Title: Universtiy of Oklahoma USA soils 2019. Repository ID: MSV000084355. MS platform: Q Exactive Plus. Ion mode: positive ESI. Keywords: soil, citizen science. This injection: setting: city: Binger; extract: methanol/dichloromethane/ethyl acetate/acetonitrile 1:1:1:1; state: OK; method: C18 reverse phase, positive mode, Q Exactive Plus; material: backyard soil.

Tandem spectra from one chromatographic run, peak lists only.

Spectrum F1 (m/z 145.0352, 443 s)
strong (>30%): 62.9297 121.9661 122.0193
medium (5-30%): 97.0077 103.9557 145.0350
weak (<5%): 78.9974 84.9601 104.0086

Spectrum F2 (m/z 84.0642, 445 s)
strong (>30%): 56.0501
weak (<5%): 53.0205 57.0706

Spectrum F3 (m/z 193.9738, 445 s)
strong (>30%): 135.0440
medium (5-30%): 58.0658 107.0493
weak (<5%): 149.0586 152.9473 170.9571 176.0701 193.9734

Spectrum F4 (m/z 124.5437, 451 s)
strong (>30%): 83.0608
medium (5-30%): 84.0449 84.0560 107.0607

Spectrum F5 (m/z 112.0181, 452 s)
strong (>30%): 89.0023 98.0075 112.0180
medium (5-30%): 56.9654 70.9422 77.0132 84.0814 88.0047 95.0244 100.0111
weak (<5%): 55.8955 56.0500 61.0402 70.0656 73.0548 86.0182 100.0301

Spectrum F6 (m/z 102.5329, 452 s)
strong (>30%): 56.9655 79.0183
medium (5-30%): 70.0132 88.0237
weak (<5%): 78.8856 80.0528

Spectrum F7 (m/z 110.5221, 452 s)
strong (>30%): 87.0044
medium (5-30%): 69.0453 72.9376 77.9992 88.0045 88.0235 90.9479 96.0096 97.0097 99.0138
weak (<5%): 55.0550 56.9655 60.0449 68.9940 70.0656 70.9417 79.0183 83.0609 93.0451

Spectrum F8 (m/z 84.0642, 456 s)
strong (>30%): 56.0501

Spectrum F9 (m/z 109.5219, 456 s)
strong (>30%): 87.0044
medium (5-30%): 77.9993 96.0096
weak (<5%): 67.0548 69.0453 72.9376 74.9980 81.0703 86.0068 90.9482 93.0451 98.0138

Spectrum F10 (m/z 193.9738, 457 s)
strong (>30%): 135.0440
medium (5-30%): 58.0658 107.0492
weak (<5%): 59.0735 91.0540 121.1413 125.9647 149.0593 152.9465 170.9571 176.0701

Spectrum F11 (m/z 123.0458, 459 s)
strong (>30%): 56.9654 79.0183 88.0233
medium (5-30%): 58.8914 82.0142 111.9926

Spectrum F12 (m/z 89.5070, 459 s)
strong (>30%): 72.0812
medium (5-30%): 61.0291 72.0449

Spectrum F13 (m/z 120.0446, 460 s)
strong (>30%): 102.0916
medium (5-30%): 120.0443

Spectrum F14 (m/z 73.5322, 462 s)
strong (>30%): 56.0501
medium (5-30%): 50.6343 53.0030 54.5358 57.0342 59.1702 67.1900 71.8551

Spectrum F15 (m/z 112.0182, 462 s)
strong (>30%): 89.0024 98.0075
medium (5-30%): 56.9656 77.0132 88.0046 112.0182
weak (<5%): 67.0547 79.9972 84.0810 86.0186 95.0243 100.0144 107.0126

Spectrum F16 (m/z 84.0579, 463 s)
strong (>30%): 56.0502 84.0559
weak (<5%): 53.0673

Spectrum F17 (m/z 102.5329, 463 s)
strong (>30%): 56.9655 79.0184
medium (5-30%): 70.0130 88.0233
weak (<5%): 60.0453 86.0067

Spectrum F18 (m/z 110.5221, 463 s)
strong (>30%): 87.0044 88.0046
medium (5-30%): 69.0452 72.9376 77.9991 96.0097 97.0098 99.0133
weak (<5%): 55.9351 56.9655 60.0450 70.0656 78.9993 90.9481 93.0451 106.0150 108.9584

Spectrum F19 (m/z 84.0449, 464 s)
strong (>30%): 84.0448
medium (5-30%): 56.0502

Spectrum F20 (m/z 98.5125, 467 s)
strong (>30%): 56.9655 57.0454
medium (5-30%): 70.0655
weak (<5%): 81.0450

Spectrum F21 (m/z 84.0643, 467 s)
strong (>30%): 56.0502

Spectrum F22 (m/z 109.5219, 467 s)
strong (>30%): 87.0044
medium (5-30%): 72.9376 77.9992 96.0097 98.0139
weak (<5%): 55.9351 67.0548 69.0452 74.9981 81.0703 86.0068 90.9480 93.0451

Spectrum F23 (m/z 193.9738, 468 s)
strong (>30%): 135.0440
medium (5-30%): 58.0658 107.0494
weak (<5%): 59.0737 120.0808 149.0587 152.9469 170.9579 176.0701 193.9732

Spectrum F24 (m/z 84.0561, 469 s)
strong (>30%): 56.0501 84.0559

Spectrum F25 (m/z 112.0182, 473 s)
strong (>30%): 89.0023 98.0076
medium (5-30%): 77.0132 88.0049 112.0182
weak (<5%): 56.0501 56.9655 67.0548 69.0450 71.0451 84.0814 86.0187 97.0098 101.0207

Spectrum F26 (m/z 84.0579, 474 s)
strong (>30%): 56.0502 84.0559
weak (<5%): 73.0523

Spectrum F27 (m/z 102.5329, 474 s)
strong (>30%): 56.9655 79.0184
medium (5-30%): 70.0131 88.0235
weak (<5%): 81.9816 91.0285

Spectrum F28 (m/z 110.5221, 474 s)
strong (>30%): 87.0044 88.0046
medium (5-30%): 69.0453 72.9376 77.9991 96.0095 97.0098 99.0139
weak (<5%): 55.0549 55.9350 56.9654 57.9355 69.0704 70.0655 78.9994 83.0607 90.9482 93.0448

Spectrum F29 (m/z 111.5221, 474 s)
strong (>30%): 88.0045 89.0023 97.0098
medium (5-30%): 70.0658 98.0077
weak (<5%): 50.8961 60.0004 64.0921 79.9037 101.0003

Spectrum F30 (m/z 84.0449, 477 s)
strong (>30%): 84.0448
medium (5-30%): 56.0501
